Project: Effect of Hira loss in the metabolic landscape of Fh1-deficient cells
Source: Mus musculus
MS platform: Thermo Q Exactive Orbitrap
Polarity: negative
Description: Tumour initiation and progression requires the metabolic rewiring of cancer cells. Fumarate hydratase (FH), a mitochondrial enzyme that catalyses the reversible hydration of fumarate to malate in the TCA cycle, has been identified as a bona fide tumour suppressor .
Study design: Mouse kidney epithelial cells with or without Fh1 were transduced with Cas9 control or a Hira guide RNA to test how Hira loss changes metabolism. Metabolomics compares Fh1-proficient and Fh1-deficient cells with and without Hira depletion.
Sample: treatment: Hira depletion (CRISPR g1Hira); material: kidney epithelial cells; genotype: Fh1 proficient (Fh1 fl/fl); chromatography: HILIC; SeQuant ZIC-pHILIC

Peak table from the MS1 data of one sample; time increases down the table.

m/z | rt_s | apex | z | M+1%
118.009 | 1180 | 1.0e5 | - | -
93.035 | 1183 | 9.3e5 | - | -
85.029 | 1183 | 2.7e5 | - | -
78.959 | 1184 | 2.0e5 | - | -
133.052 | 1184 | 1.6e5 | - | -
91.040 | 1185 | 4.4e5 | - | -
94.993 | 1186 | 9.7e5 | - | -
176.936 | 1186 | 1.1e5 | - | -
172.970 | 1191 | 1.9e5 | - | -
87.009 | 1193 | 2.9e5 | - | -
129.033 | 1193 | 1.9e5 | - | -
78.959 | 1197 | 1.6e5 | - | -
85.029 | 1198 | 2.8e5 | - | -
116.035 | 1201 | 1.1e5 | - | -
85.029 | 1202 | 2.7e5 | - | -
93.035 | 1203 | 9.0e5 | - | -
91.040 | 1203 | 4.4e5 | - | -
129.033 | 1206 | 1.7e5 | - | -
118.051 | 1209 | 4.1e5 | - | -
78.959 | 1211 | 1.4e5 | - | -
89.024 | 1212 | 1.1e6 | - | -
94.993 | 1212 | 9.7e5 | - | -
91.040 | 1212 | 4.4e5 | - | -
328.926 | 1214 | 1.0e5 | - | -
164.072 | 1216 | 1.0e5 | - | -
138.020 | 1218 | 6.1e5 | - | -
85.029 | 1218 | 2.8e5 | - | -
78.959 | 1220 | 1.4e5 | - | -
93.035 | 1224 | 9.1e5 | - | -
124.041 | 1224 | 4.9e5 | - | -
250.948 | 1224 | 1.1e5 | - | -
94.993 | 1225 | 1.0e6 | - | -
120.972 | 1225 | 3.4e5 | - | -
139.007 | 1228 | 1.0e6 | - | -
94.993 | 1231 | 1.0e6 | - | -
80.965 | 1233 | 2.8e5 | - | -
129.033 | 1235 | 1.7e5 | - | -
78.919 | 1236 | 3.0e5 | - | -
93.035 | 1237 | 9.3e5 | - | -
406.903 | 1237 | 1.5e5 | 1 | 23
116.929 | 1242 | 7.8e5 | - | -
194.906 | 1244 | 1.1e6 | - | -
124.041 | 1244 | 4.5e5 | - | -
80.917 | 1244 | 4.1e5 | - | -
195.906 | 1245 | 1.7e5 | - | -
93.035 | 1249 | 9.5e5 | - | -
80.917 | 1250 | 4.1e5 | - | -
78.959 | 1254 | 1.2e5 | - | -
142.917 | 1256 | 1.9e5 | - | -
154.948 | 1257 | 4.8e5 | - | -
80.917 | 1258 | 4.6e5 | - | -
85.029 | 1258 | 3.0e5 | - | -
189.132 | 1258 | 1.0e5 | - | -
140.920 | 1260 | 1.9e5 | - | -
235.122 | 1260 | 1.1e5 | - | -
78.919 | 1262 | 4.3e5 | - | -
76.970 | 1262 | 2.5e5 | - | -
111.000 | 1264 | 1.1e5 | - | -
154.948 | 1268 | 5.4e5 | - | -
78.919 | 1269 | 4.0e5 | - | -
254.883 | 1269 | 3.0e5 | - | -
313.932 | 1269 | 1.9e5 | - | -
80.917 | 1271 | 4.8e5 | - | -
235.954 | 1273 | 3.9e5 | - | -
252.885 | 1273 | 2.9e5 | - | -
96.970 | 1274 | 7.8e5 | - | -
125.900 | 1274 | 1.2e5 | - | -
93.035 | 1280 | 1.0e6 | - | -
129.092 | 1280 | 9.0e5 | - | -
138.020 | 1281 | 7.5e5 | - | -
154.948 | 1282 | 5.4e5 | - | -
93.035 | 1283 | 1.1e6 | - | -
80.965 | 1284 | 2.7e5 | - | -
139.007 | 1287 | 1.1e6 | - | -
93.035 | 1290 | 1.1e6 | - | -
171.848 | 1291 | 1.2e5 | - | -
154.948 | 1294 | 5.9e5 | - | -
80.917 | 1294 | 3.7e5 | - | -
222.765 | 1294 | 2.1e5 | - | -
138.020 | 1295 | 7.1e5 | - | -
146.966 | 1295 | 2.4e5 | - | -
220.767 | 1297 | 9.4e4 | - | -
80.917 | 1303 | 3.2e5 | - | -
93.035 | 1304 | 1.1e6 | - | -
85.029 | 1304 | 2.9e5 | - | -
125.900 | 1308 | 1.7e5 | - | -
93.035 | 1312 | 1.1e6 | - | -
138.020 | 1313 | 7.6e5 | - | -
224.763 | 1314 | 1.4e5 | - | -
154.948 | 1316 | 4.9e5 | - | -
80.917 | 1316 | 2.8e5 | - | -
162.960 | 1316 | 1.5e5 | - | -
228.932 | 1319 | 1.3e5 | - | -
125.900 | 1321 | 1.5e5 | - | -
106.041 | 1323 | 1.0e5 | - | -
93.035 | 1325 | 1.1e6 | - | -
154.948 | 1325 | 4.7e5 | - | -
73.029 | 1328 | 4.2e5 | - | -
80.917 | 1329 | 2.6e5 | - | -
125.900 | 1334 | 1.6e5 | - | -
96.970 | 1338 | 4.9e5 | - | -
80.965 | 1341 | 2.8e5 | - | -
154.948 | 1342 | 5.2e5 | - | -
93.035 | 1348 | 1.0e6 | - | -
139.007 | 1352 | 8.5e5 | - | -
154.948 | 1352 | 4.7e5 | - | -
129.092 | 1355 | 9.5e5 | - | -
85.029 | 1360 | 3.1e5 | - | -
139.007 | 1372 | 9.4e5 | - | -
73.029 | 1374 | 4.2e5 | - | -
154.948 | 1375 | 4.4e5 | - | -
138.020 | 1379 | 7.9e5 | - | -
93.035 | 1380 | 1.1e6 | - | -
404.189 | 1384 | 9.8e4 | - | -
93.035 | 1387 | 1.1e6 | - | -
139.007 | 1390 | 9.1e5 | - | -
125.900 | 1391 | 1.6e5 | - | -
87.045 | 1393 | 9.7e5 | - | -
93.035 | 1405 | 1.1e6 | - | -
138.020 | 1411 | 7.9e5 | - | -
93.035 | 1413 | 1.1e6 | - | -
139.007 | 1417 | 9.6e5 | - | -
87.045 | 1419 | 1.0e6 | - | -
93.035 | 1430 | 1.1e6 | - | -
138.020 | 1437 | 8.0e5 | - | -
93.035 | 1440 | 1.1e6 | - | -
87.045 | 1443 | 1.0e6 | - | -
125.900 | 1446 | 1.5e5 | - | -
93.035 | 1454 | 1.1e6 | - | -
125.900 | 1454 | 1.4e5 | - | -
139.007 | 1457 | 9.9e5 | - | -
103.999 | 1457 | 5.3e5 | - | -
125.900 | 1464 | 1.4e5 | - | -
93.035 | 1466 | 1.1e6 | - | -
103.999 | 1478 | 6.0e5 | - | -
138.020 | 1480 | 7.8e5 | - | -
80.917 | 1490 | 1.6e5 | - | -
139.007 | 1492 | 1.1e6 | - | -
93.035 | 1495 | 1.1e6 | - | -
